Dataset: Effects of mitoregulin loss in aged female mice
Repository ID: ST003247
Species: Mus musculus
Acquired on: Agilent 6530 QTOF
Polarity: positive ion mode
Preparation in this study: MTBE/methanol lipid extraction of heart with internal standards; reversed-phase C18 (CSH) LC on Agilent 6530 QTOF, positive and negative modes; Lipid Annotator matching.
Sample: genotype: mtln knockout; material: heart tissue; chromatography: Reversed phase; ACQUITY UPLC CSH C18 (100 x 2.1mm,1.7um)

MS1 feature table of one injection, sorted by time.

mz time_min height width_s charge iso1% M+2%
1421.008 13.33 3.2e3 6 1 89 41
1081.894 13.33 2.4e3 7 - - -
1430.000 13.33 2.2e3 9 1 91 39
969.723 13.35 2.2e4 10 1 71 32
995.730 13.35 2.9e3 16 - - -
910.776 13.36 2.4e4 9 1 58 22
978.832 13.36 1.9e4 6 1 65 -
913.756 13.36 2.4e3 3 - - -
1021.738 13.36 2.2e3 9 - - -
1004.851 13.38 1.8e4 8 - - -
1473.035 13.38 5.8e3 9 1 87 41
369.350 13.38 3.7e3 9 - - -
977.808 13.39 7.9e3 7 - - -
1456.015 13.39 1.8e3 11 1 81 44
941.801 13.40 4.6e3 4 - - -
834.597 13.40 3.3e3 39 - - -
356.349 13.40 1.8e3 11 - - -
825.687 13.41 1.9e4 6 1 55 17
841.661 13.41 5.0e3 6 1 53 26
1003.772 13.41 3.3e3 9 - - -
1082.896 13.41 2.6e3 10 1 80 -
1069.881 13.41 2.6e3 9 - - -
1084.876 13.41 1.9e3 10 1 64 36
1499.044 13.42 4.5e3 8 1 79 39
1654.392 13.42 3.6e3 4 1 128 69
478.384 13.42 2.6e3 14 - - -
867.675 13.44 1.6e4 5 1 58 26
960.793 13.44 1.6e4 6 1 68 27
1024.825 13.44 1.1e4 16 1 76 34
1680.407 13.44 8.4e3 4 1 117 69
835.728 13.44 2.0e3 6 1 58 -
1044.882 13.45 6.4e3 21 1 70 30
986.805 13.45 1.8e3 16 - - -
388.250 13.45 1.8e3 11 - - -
300.201 13.46 6.7e3 60 - - -
855.744 13.48 2.7e3 9 1 69 -
358.368 13.48 2.1e3 53 - - -
1048.835 13.48 1.8e3 6 - - -
929.820 13.49 2.7e4 9 - - -
914.795 13.49 6.6e3 7 1 52 -
914.807 13.51 6.6e3 7 1 53 -
1040.795 13.51 2.9e3 7 1 72 -
240.152 13.51 2.3e3 64 - - -
999.823 13.52 2.4e4 6 - - -
186.059 13.52 1.5e4 6 1 13 -
913.799 13.52 5.3e3 6 - - -
330.335 13.52 2.5e3 31 - - -
913.789 13.53 5.2e3 11 - - -
881.750 13.53 5.0e3 9 1 55 -
288.291 13.54 1.7e4 6 - - -
195.124 13.54 1.6e4 6 1 11 -
239.150 13.54 1.5e4 6 - - -
194.118 13.54 3.3e3 6 - - -
792.620 13.54 2.7e3 5 2 82 -
1068.855 13.54 2.0e3 7 - - -
940.821 13.55 9.3e3 9 1 58 -
939.809 13.55 6.8e3 11 - - -
901.448 13.55 6.4e3 7 - - -
881.759 13.55 5.1e3 6 1 54 -
1066.808 13.55 4.5e3 8 1 74 -
887.765 13.55 4.2e3 7 - - -
194.116 13.55 3.4e3 17 - - -
330.333 13.55 2.1e3 48 - - -
792.606 13.57 2.5e3 7 - - -
1000.831 13.60 2.6e4 26 1 67 -
782.718 13.60 2.2e3 13 1 57 -
1070.901 13.60 2.1e3 22 1 66 -
808.734 13.61 6.5e3 9 1 55 -
917.695 13.61 5.0e3 6 1 63 -
256.175 13.61 4.4e3 316 - - -
1003.823 13.61 2.6e3 10 - - -
943.711 13.64 1.9e4 6 1 72 -
938.801 13.64 7.3e3 12 - - -
651.030 13.64 4.4e3 7 2 103 -
1301.047 13.64 2.3e3 6 1 76 38
1004.855 13.65 1.2e4 10 1 67 -
690.615 13.66 2.6e4 7 1 51 14
369.350 13.66 1.5e4 6 1 28 -
1423.026 13.68 4.0e3 9 1 82 48
1021.738 13.68 2.4e3 6 1 74 -
990.847 13.68 2.2e3 7 - - -
969.728 13.70 2.6e4 7 1 66 -
944.860 13.70 2.0e4 6 - - -
1044.890 13.70 1.1e4 9 1 78 38
1058.905 13.70 8.2e3 9 1 74 -
946.860 13.70 4.6e3 5 - - -
931.829 13.71 1.9e4 4 1 38 -
1030.872 13.71 4.9e3 10 1 71 -
839.706 13.71 3.4e3 8 1 54 23
211.193 13.72 2.1e3 14 - - -
865.723 13.73 1.0e4 7 1 64 21
303.129 13.73 8.5e3 16 1 14 -
478.388 13.73 2.8e3 19 1 37 -
1090.875 13.73 1.9e3 7 1 85 62
891.741 13.74 1.4e4 6 1 64 28
317.144 13.74 1.2e4 14 1 13 -
331.160 13.74 5.0e3 14 - - -
907.738 13.76 4.0e3 4 1 59 60
239.222 13.76 2.4e3 13 1 17 42
770.734 13.76 2.4e3 7 1 57 -
225.209 13.77 3.2e3 14 - - -
305.157 13.77 1.8e3 15 - - -
509.446 13.78 5.7e3 6 2 65 -
855.756 13.78 1.8e3 6 - - -
945.732 13.79 2.3e4 9 1 68 -
1017.881 13.79 9.2e3 6 - - -
261.131 13.79 6.0e3 18 - - -
917.766 13.79 5.4e3 7 - - -
971.748 13.80 1.5e4 8 1 62 31
980.859 13.80 1.4e4 8 1 70 -
283.176 13.80 4.5e3 53 - - -
997.756 13.84 3.1e3 14 - - -
885.863 13.85 9.5e3 6 - - -
902.855 13.85 7.1e3 3 - - -
833.801 13.85 4.8e3 7 - - -
1646.518 13.85 3.2e3 5 1 123 63
882.814 13.85 2.6e3 3 - - -
856.777 13.85 2.2e3 6 - - -
1642.550 13.85 2.1e3 5 1 54 -
1050.854 13.85 1.9e3 7 1 77 -
866.819 13.86 1.4e4 6 1 65 20
1026.852 13.86 1.1e4 9 1 79 -
1046.913 13.86 8.2e3 10 1 72 32
857.825 13.86 4.5e3 6 1 80 36
801.696 13.86 2.8e3 6 1 63 19
1639.475 13.86 2.7e3 4 1 116 -
1641.527 13.86 2.3e3 5 - - -
962.825 13.87 1.7e4 11 1 66 -
827.716 13.87 1.7e4 5 - - -
1060.927 13.87 5.4e3 10 1 76 35
1665.493 13.87 4.2e3 5 1 117 70
843.687 13.87 4.1e3 5 1 52 27
941.777 13.87 2.5e3 3 - - -
990.875 13.87 2.4e3 6 1 77 -
1658.454 13.89 3.4e3 4 1 115 -
1660.498 13.89 3.0e3 4 - - -
837.760 13.89 2.7e3 9 1 52 21
1661.525 13.89 2.1e3 5 1 77 -
869.705 13.90 1.3e4 6 1 57 29
1691.513 13.90 3.2e3 5 1 99 67
1684.471 13.91 8.0e3 4 1 118 75
856.762 13.91 2.5e3 6 - - -
217.104 13.92 5.7e3 63 - - -
1679.514 13.92 3.0e3 6 1 118 76
989.853 13.92 1.8e3 12 - - -
895.722 13.93 2.5e4 10 1 71 29
369.353 13.93 5.3e3 9 - - -
882.772 13.93 4.6e3 9 - - -
917.833 13.94 4.0e3 10 - - -
1042.817 13.97 2.9e3 9 1 73 -
666.623 13.97 2.5e3 10 1 52 -
903.411 13.99 8.1e3 4 - - -
316.321 13.99 7.7e3 82 - - -
601.522 13.99 1.8e3 9 - - -
186.058 14.00 1.5e4 11 - - -
356.352 14.00 2.4e3 50 - - -
300.145 14.00 1.8e3 47 - - -
974.875 14.02 7.7e3 7 - - -
988.900 14.02 4.3e3 9 - - -
1068.833 14.02 3.4e3 8 1 78 40
239.149 14.03 1.5e4 60 - - -
196.127 14.03 2.0e3 47 - - -
288.289 14.04 1.8e4 166 1 21 -
883.786 14.04 4.7e3 12 - - -
908.807 14.06 2.4e4 7 1 54 17
990.743 14.06 2.0e3 6 1 65 -
938.821 14.07 1.8e4 11 1 74 -
948.776 14.07 7.7e3 14 - - -
913.808 14.07 7.6e3 9 - - -
1000.866 14.07 2.6e3 8 - - -
947.752 14.10 1.1e4 16 - - -
856.777 14.10 3.5e3 8 - - -
967.850 14.11 2.0e3 14 - - -
810.757 14.12 1.0e4 7 1 58 18
1060.930 14.12 6.7e3 9 1 74 -
1046.914 14.13 8.6e3 9 1 76 -
945.736 14.13 7.7e3 6 1 78 -
921.855 14.13 5.5e3 5 - - -
992.871 14.13 2.6e3 7 1 61 -
971.752 14.15 2.1e4 6 1 70 -
880.771 14.15 1.4e4 6 1 53 -
981.808 14.15 8.7e3 5 - - -
1006.882 14.15 7.6e3 7 1 76 -
1032.897 14.15 3.7e3 9 1 77 -
907.799 14.16 1.8e4 6 - - -
1024.776 14.16 1.9e3 6 - - -
1023.772 14.16 1.8e3 9 - - -
841.730 14.17 3.1e3 7 1 57 19
1016.021 14.17 2.4e3 7 1 75 36
1001.998 14.17 2.3e3 4 - - -
1072.927 14.17 2.2e3 9 1 78 -
867.745 14.21 1.2e4 8 1 64 21
911.749 14.21 4.2e3 5 - - -
388.256 14.21 1.9e3 53 - - -
893.760 14.22 2.7e4 6 1 63 23
832.777 14.22 3.1e3 11 1 61 -
391.284 14.22 3.1e3 24 - - -
772.756 14.22 2.1e3 8 1 55 -
858.793 14.23 1.2e4 7 1 64 -
921.764 14.23 6.6e3 4 - - -
344.228 14.23 4.6e3 92 - - -
1000.915 14.23 4.2e3 6 - - -
937.769 14.23 3.0e3 5 - - -
242.284 14.23 2.8e3 45 - - -
886.821 14.23 2.2e3 3 - - -
975.899 14.23 2.2e3 9 - - -
919.782 14.24 1.7e4 7 1 67 -
1055.904 14.24 1.6e4 6 1 74 30
648.463 14.24 3.3e3 20 1 28 -
317.146 14.25 1.6e4 13 1 15 -
303.130 14.25 1.1e4 16 - - -
1143.007 14.25 1.1e4 6 1 90 33
1157.022 14.25 1.0e4 6 1 84 34
1028.867 14.25 8.0e3 9 1 84 38
225.209 14.25 4.6e3 13 1 19 43
548.504 14.25 4.2e3 14 1 41 -
239.224 14.25 3.7e3 9 1 21 34
211.193 14.25 3.1e3 14 - - -
1037.931 14.26 1.8e4 11 1 37 10
983.814 14.26 1.4e4 4 - - -
973.762 14.26 1.1e4 14 1 68 -
1048.928 14.26 9.8e3 7 1 74 33
1062.942 14.26 7.8e3 7 1 70 28
331.162 14.26 7.4e3 12 - - -
887.753 14.26 5.8e3 5 - - -
999.776 14.26 4.6e3 7 1 74 -
860.823 14.26 2.8e3 4 1 45 -
1023.917 14.28 2.3e4 11 1 44 15
940.832 14.28 1.8e4 6 1 70 -
913.769 14.28 1.1e4 4 - - -
933.821 14.28 1.0e4 3 - - -
992.892 14.28 5.4e3 4 1 77 -
305.158 14.28 2.3e3 13 - - -
261.131 14.29 7.1e3 15 - - -
478.390 14.29 3.0e3 17 - - -
1007.873 14.29 2.0e3 9 - - -
884.803 14.30 1.3e4 6 1 41 -
492.405 14.30 2.1e3 20 1 40 -
663.455 14.30 2.1e3 50 - - -
990.855 14.31 3.8e3 16 1 82 -
845.701 14.31 1.9e3 6 - - -
896.840 14.32 8.6e3 6 - - -
827.771 14.34 8.4e3 7 - - -
239.146 14.35 1.5e4 6 - - -
1683.512 14.35 7.0e3 4 1 108 71
577.513 14.35 3.0e3 6 1 39 -
388.250 14.35 1.8e3 6 - - -
603.529 14.37 2.2e3 6 1 49 -
195.120 14.38 1.7e4 6 - - -
186.056 14.38 1.7e4 8 1 14 7
918.832 14.38 6.9e3 6 1 52 -
256.173 14.38 4.5e3 8 - - -
330.334 14.38 2.7e3 18 - - -
1044.821 14.38 2.3e3 6 1 68 -
1071.834 14.38 1.8e3 6 1 63 -
300.198 14.39 6.9e3 6 - - -
944.845 14.39 6.5e3 6 1 64 -
217.103 14.39 5.4e3 8 - - -
356.348 14.39 2.6e3 6 1 36 -
228.103 14.39 2.2e3 8 - - -
288.287 14.42 2.0e4 6 - - -
195.123 14.42 1.7e4 36 - - -
885.811 14.42 1.4e4 6 - - -
985.885 14.42 1.2e4 9 - - -
344.225 14.42 4.2e3 6 - - -
943.833 14.42 3.9e3 6 - - -
1031.871 14.42 2.2e3 6 1 58 -
1070.830 14.42 2.2e3 6 - - -
358.364 14.42 2.1e3 8 1 32 -
913.820 14.42 1.9e3 5 - - -
675.681 14.45 1.9e4 5 1 60 16
858.795 14.45 9.6e3 6 - - -
915.819 14.45 5.5e3 8 - - -
832.779 14.45 3.7e3 6 1 63 -
900.808 14.47 2.1e4 25 1 62 -
1025.935 14.47 1.2e4 11 - - -
941.837 14.47 9.0e3 7 - - -
951.818 14.47 3.6e3 4 - - -
1143.012 14.47 2.7e3 4 1 84 -
663.458 14.47 2.6e3 33 - - -
1340.291 14.47 2.1e3 5 - - -
808.779 14.48 5.1e3 4 1 63 35
1157.029 14.48 2.4e3 5 1 86 -
782.761 14.48 2.0e3 4 1 53 -
957.839 14.49 1.4e4 5 - - -
1022.918 14.49 1.2e4 5 1 71 -
1036.931 14.49 1.1e4 7 1 68 -
1048.933 14.49 9.0e3 5 1 77 -
983.836 14.49 8.8e3 4 - - -
1062.947 14.49 7.2e3 6 1 76 -
1009.848 14.49 3.5e3 3 - - -
1088.962 14.49 3.0e3 8 1 74 -
838.791 14.50 2.2e4 6 1 69 -
895.783 14.50 1.6e4 6 1 79 -
869.764 14.50 8.2e3 5 1 62 30
1074.950 14.50 3.7e3 7 1 71 -
843.758 14.50 2.6e3 6 1 58 -
1035.894 14.50 2.1e3 6 - - -
813.714 14.50 1.9e3 5 - - -
1030.886 14.51 2.5e4 6 1 70 -
874.792 14.51 1.5e4 26 1 61 -
261.132 14.51 6.3e3 32 - - -
1100.961 14.51 2.1e3 5 1 63 -
985.850 14.53 7.1e3 5 - - -
680.485 14.53 3.1e3 31 - - -
1096.968 14.53 1.8e3 9 1 64 -
944.879 14.54 1.9e4 5 1 47 -
1038.946 14.54 1.5e4 9 1 67 -
1056.906 14.54 4.6e3 10 1 77 -
968.866 14.55 2.2e4 6 1 67 -
970.896 14.55 1.2e4 4 1 53 -
1050.945 14.55 1.0e4 8 1 73 -
1064.959 14.55 8.6e3 7 1 74 -
899.795 14.55 6.6e3 7 - - -
848.782 14.55 5.5e3 27 1 63 -
283.174 14.55 5.2e3 16 - - -
1009.891 14.55 4.4e3 4 - - -
792.782 14.55 4.0e3 4 1 60 -
1011.868 14.55 3.5e3 5 - - -
766.583 14.55 1.8e3 31 - - -
751.566 14.56 3.8e3 33 1 38 -
992.874 14.57 1.2e4 5 1 74 -
1020.923 14.57 6.8e3 4 1 68 -
1072.956 14.57 1.9e3 6 - - -
997.904 14.57 1.8e3 8 - - -
966.857 14.58 1.1e4 11 1 74 -
899.771 14.58 8.2e3 4 - - -
857.762 14.58 7.3e3 6 1 63 26
1018.892 14.58 6.3e3 8 1 77 -
240.151 14.60 1.9e3 8 - - -
1062.899 14.61 5.0e3 4 1 82 -
925.777 14.62 1.1e4 5 1 72 -
1003.940 14.62 8.7e3 5 - - -
839.749 14.62 1.9e3 3 - - -
1040.963 14.63 2.7e4 9 1 68 -
951.789 14.63 7.9e3 4 - - -
1468.149 14.64 1.9e3 4 - - -
1052.966 14.66 1.1e4 8 1 75 -
966.878 14.67 7.7e3 4 - - -
1076.967 14.67 6.4e3 6 1 79 -
810.797 14.68 1.5e4 5 1 59 -
866.827 14.68 1.5e4 4 - - -
764.578 14.68 9.9e3 29 1 55 -
1066.975 14.68 9.9e3 9 1 71 -
750.563 14.68 6.9e3 31 - - -
922.010 14.68 5.8e3 31 - - -
841.760 14.68 5.0e3 6 1 64 -
1058.927 14.68 4.5e3 11 1 69 -
1091.986 14.68 4.4e3 5 - - -
834.606 14.68 3.3e3 31 - - -
819.790 14.68 1.8e3 6 - - -
867.808 14.69 1.3e4 5 1 50 -
898.792 14.69 1.0e4 31 - - -
897.798 14.69 5.2e3 17 - - -
1102.983 14.69 3.4e3 7 1 76 -
1117.004 14.69 2.7e3 4 1 85 -
815.734 14.69 2.5e3 5 1 56 -
793.767 14.69 2.0e3 4 - - -
792.563 14.69 2.0e3 32 - - -
827.729 14.69 1.9e3 17 1 61 -
1084.937 14.69 1.9e3 11 1 65 -
972.921 14.70 2.2e4 4 1 50 -
1078.983 14.70 5.9e3 9 1 71 -
869.791 14.70 3.2e3 6 - - -
845.802 14.70 2.1e3 4 - - -
305.157 14.70 1.8e3 29 - - -
1034.926 14.71 2.9e4 10 1 67 -
647.463 14.71 1.3e4 29 1 45 -
548.506 14.71 1.1e4 30 1 40 -
1092.992 14.71 5.6e3 11 1 66 -
391.286 14.71 4.5e3 36 1 33 -
794.796 14.71 3.8e3 4 - - -
873.774 14.71 3.3e3 13 - - -
825.779 14.71 2.6e3 19 - - -
1153.033 14.71 2.5e3 6 1 78 -
768.779 14.71 2.0e3 3 - - -
1048.967 14.73 9.9e3 6 - - -
996.908 14.73 9.1e3 11 1 63 -
1074.983 14.73 4.9e3 6 1 82 -
999.952 14.73 4.8e3 3 - - -
1445.168 14.73 2.7e3 4 1 97 -
1047.938 14.73 2.3e3 15 - - -
1022.936 14.74 8.6e3 8 - - -
1020.914 14.74 8.6e3 14 1 78 -
1060.962 14.74 7.2e3 9 1 76 -
995.890 14.74 6.9e3 14 - - -
1179.039 14.74 3.5e3 7 1 65 -
1086.975 14.74 3.1e3 6 1 74 -
1100.999 14.74 2.9e3 6 1 88 -
241.223 14.74 2.2e3 9 - - -
950.916 14.75 1.7e4 6 1 66 -
478.391 14.75 4.1e3 30 - - -
927.817 14.75 3.0e3 8 - - -
855.762 14.75 2.8e3 12 - - -
835.612 14.75 2.0e3 28 - - -
961.899 14.76 2.2e4 4 - - -
356.353 14.76 2.5e3 33 - - -
868.772 14.76 2.4e3 6 - - -
1010.922 14.77 2.9e4 7 1 59 -
1068.995 14.77 2.8e4 6 1 73 -
